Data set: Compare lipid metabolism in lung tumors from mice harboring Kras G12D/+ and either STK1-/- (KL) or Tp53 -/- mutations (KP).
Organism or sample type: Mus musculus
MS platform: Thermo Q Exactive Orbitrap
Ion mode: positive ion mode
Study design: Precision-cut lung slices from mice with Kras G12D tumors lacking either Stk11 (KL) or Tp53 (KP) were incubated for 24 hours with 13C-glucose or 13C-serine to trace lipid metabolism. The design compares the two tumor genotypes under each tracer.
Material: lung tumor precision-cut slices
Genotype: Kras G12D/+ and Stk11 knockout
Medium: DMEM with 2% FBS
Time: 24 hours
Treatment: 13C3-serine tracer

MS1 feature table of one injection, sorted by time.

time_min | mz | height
13.42 | 964.738 | 7.0e5
13.42 | 730.538 | 6.1e5
13.43 | 806.607 | 6.8e6
13.43 | 649.623 | 1.8e6
13.43 | 932.808 | 1.8e6
13.43 | 648.556 | 1.8e6
13.43 | 794.605 | 1.1e6
13.43 | 590.553 | 8.8e5
13.44 | 903.811 | 6.5e6
13.44 | 611.561 | 4.1e6
13.44 | 651.553 | 3.3e6
13.44 | 874.670 | 3.0e6
13.44 | 787.606 | 1.5e6
13.44 | 859.753 | 7.3e5
13.44 | 917.681 | 6.6e5
13.44 | 518.369 | 5.9e5
13.45 | 782.606 | 6.9e6
13.45 | 900.802 | 4.1e6
13.45 | 598.540 | 1.4e6
13.45 | 594.545 | 1.2e6
13.45 | 629.571 | 1.1e6
13.45 | 590.522 | 1.0e6
13.45 | 854.661 | 8.9e5
13.45 | 691.527 | 8.4e5
13.45 | 796.711 | 7.6e5
13.46 | 646.598 | 4.4e6
13.46 | 856.806 | 1.7e6
13.47 | 837.672 | 5.3e6
13.47 | 1155.048 | 4.7e6
13.47 | 600.520 | 4.3e6
13.47 | 865.835 | 2.3e6
13.47 | 867.842 | 1.9e6
13.47 | 550.491 | 1.4e6
13.47 | 600.556 | 1.0e6
13.47 | 754.575 | 1.0e6
13.47 | 834.601 | 7.8e5
13.47 | 967.750 | 6.6e5
13.47 | 615.496 | 6.0e5
13.47 | 774.601 | 5.4e6
13.47 | 786.682 | 2.6e6
13.47 | 589.519 | 1.9e6
13.47 | 864.832 | 1.8e6
13.47 | 977.762 | 9.4e5
13.47 | 874.723 | 9.2e5
13.47 | 546.537 | 7.6e5
13.47 | 1404.174 | 7.3e5
13.47 | 604.538 | 6.2e5
13.48 | 624.556 | 2.8e6
13.48 | 758.605 | 1.6e6
13.49 | 859.814 | 1.2e6
13.49 | 933.810 | 9.5e5
13.49 | 744.591 | 9.4e5
13.49 | 798.656 | 5.9e5
13.50 | 881.779 | 2.0e6
13.50 | 788.689 | 1.9e6
13.50 | 976.757 | 1.8e6
13.50 | 861.823 | 1.7e6
13.50 | 787.684 | 1.6e6
13.50 | 1117.993 | 1.6e6
13.50 | 1629.324 | 1.3e6
13.50 | 858.750 | 1.3e6
13.50 | 868.847 | 9.6e5
13.50 | 855.740 | 9.4e5
13.50 | 784.584 | 8.6e5
13.50 | 674.572 | 7.0e5
13.50 | 875.870 | 6.2e5
13.51 | 800.653 | 7.8e6
13.51 | 901.805 | 2.6e6
13.51 | 730.352 | 1.1e6
13.51 | 620.562 | 1.1e6
13.51 | 860.819 | 1.1e6
13.51 | 769.592 | 8.1e5
13.51 | 676.551 | 8.0e5
13.51 | 844.644 | 7.3e5
13.51 | 850.632 | 7.0e5
13.51 | 888.837 | 6.0e5
13.52 | 838.630 | 3.6e6
13.52 | 863.830 | 2.0e6
13.52 | 892.678 | 1.8e6
13.52 | 866.838 | 1.2e6
13.52 | 578.587 | 8.6e5
13.52 | 792.554 | 6.8e5
13.53 | 974.750 | 7.0e6
13.53 | 1050.774 | 2.1e6
13.53 | 862.825 | 1.2e6
13.53 | 884.806 | 9.6e5
13.53 | 847.625 | 8.5e5
13.54 | 830.708 | 4.4e6
13.54 | 819.658 | 1.4e6
13.54 | 789.548 | 8.0e5
13.54 | 726.544 | 7.6e5
13.54 | 568.530 | 4.2e6
13.54 | 938.852 | 9.3e5
13.54 | 650.644 | 9.1e5
13.54 | 869.848 | 8.8e5
13.54 | 573.486 | 7.8e5
13.54 | 651.648 | 7.6e5
13.54 | 668.656 | 6.4e5
13.55 | 800.617 | 5.9e6
13.55 | 812.698 | 4.8e6
13.55 | 663.475 | 3.4e6
13.55 | 861.681 | 3.2e6
13.55 | 1186.019 | 8.2e5
13.55 | 961.881 | 8.2e5
13.55 | 956.740 | 7.5e5
13.55 | 858.811 | 7.2e5
13.57 | 654.545 | 1.7e6
13.57 | 807.574 | 1.2e6
13.57 | 533.472 | 7.0e5
13.58 | 833.710 | 6.4e6
13.58 | 712.587 | 3.8e6
13.58 | 848.616 | 2.7e6
13.58 | 842.710 | 2.2e6
13.58 | 802.625 | 7.5e5
13.58 | 885.811 | 6.8e5
13.58 | 863.688 | 6.1e5
13.59 | 798.682 | 2.8e6
13.59 | 1026.774 | 1.4e6
13.59 | 632.561 | 1.3e6
13.59 | 615.535 | 9.2e5
13.60 | 596.598 | 6.4e6
13.60 | 633.485 | 3.4e6
13.60 | 832.241 | 3.3e6
13.60 | 821.724 | 2.9e6
13.60 | 664.478 | 1.5e6
13.60 | 793.613 | 9.9e5
13.60 | 832.621 | 9.4e5
13.60 | 1245.044 | 6.6e5
13.60 | 650.571 | 5.9e5
13.60 | 605.551 | 5.9e5
13.61 | 826.668 | 5.6e6
13.61 | 914.723 | 1.7e6
13.61 | 1292.220 | 1.4e6
13.61 | 859.727 | 1.3e6
13.61 | 631.548 | 7.4e5
13.61 | 655.549 | 7.2e5
13.61 | 958.867 | 7.1e5
13.61 | 827.744 | 6.8e5
13.61 | 917.836 | 6.3e5
13.61 | 672.614 | 5.9e5
13.61 | 598.604 | 7.0e6
13.61 | 1314.202 | 2.3e6
13.61 | 1263.118 | 1.7e6
13.61 | 537.515 | 9.2e5
13.61 | 821.663 | 6.9e5
13.62 | 597.601 | 5.3e6
13.62 | 917.733 | 3.0e6
13.62 | 684.569 | 2.9e6
13.62 | 667.527 | 2.9e6
13.62 | 867.717 | 2.8e6
13.62 | 1212.035 | 2.2e6
13.62 | 610.592 | 2.2e6
13.62 | 705.661 | 1.9e6
13.62 | 864.708 | 1.6e6
13.62 | 1295.123 | 1.1e6
13.62 | 839.554 | 7.6e5
13.62 | 986.757 | 6.9e5
13.62 | 838.554 | 6.7e5
13.63 | 626.536 | 6.3e6
13.63 | 1077.793 | 2.0e6
13.63 | 825.675 | 8.4e5
13.63 | 805.784 | 8.2e5
13.63 | 916.730 | 7.0e5
13.63 | 876.638 | 6.2e5
13.64 | 645.546 | 4.7e6
13.64 | 900.684 | 8.7e5
13.64 | 665.581 | 6.7e5
13.65 | 1002.773 | 3.3e6
13.65 | 912.645 | 6.6e5
13.66 | 874.632 | 3.3e6
13.66 | 640.624 | 2.1e6
13.66 | 804.780 | 1.6e6
13.66 | 758.737 | 9.3e5
13.66 | 823.730 | 9.0e5
13.66 | 1616.376 | 6.2e5
13.67 | 824.616 | 7.7e6
13.67 | 1076.789 | 2.7e6
13.67 | 824.670 | 1.9e6
13.67 | 831.695 | 1.7e6
13.67 | 781.702 | 1.4e6
13.67 | 639.476 | 1.2e6
13.67 | 951.820 | 9.0e5
13.67 | 853.656 | 8.4e5
13.67 | 1629.382 | 7.3e5
13.68 | 669.545 | 7.2e6
13.68 | 691.527 | 5.5e6
13.68 | 917.683 | 4.7e6
13.68 | 624.504 | 4.0e6
13.68 | 753.720 | 2.6e6
13.68 | 707.501 | 8.9e5
13.68 | 889.854 | 7.8e5
13.68 | 786.770 | 6.6e5
13.68 | 765.760 | 6.3e5
13.68 | 749.706 | 3.0e6
13.68 | 621.554 | 1.3e6
13.68 | 876.660 | 1.1e6
13.68 | 778.692 | 1.0e6
13.68 | 760.743 | 7.9e5
13.69 | 823.666 | 4.1e6
13.69 | 756.730 | 1.1e6
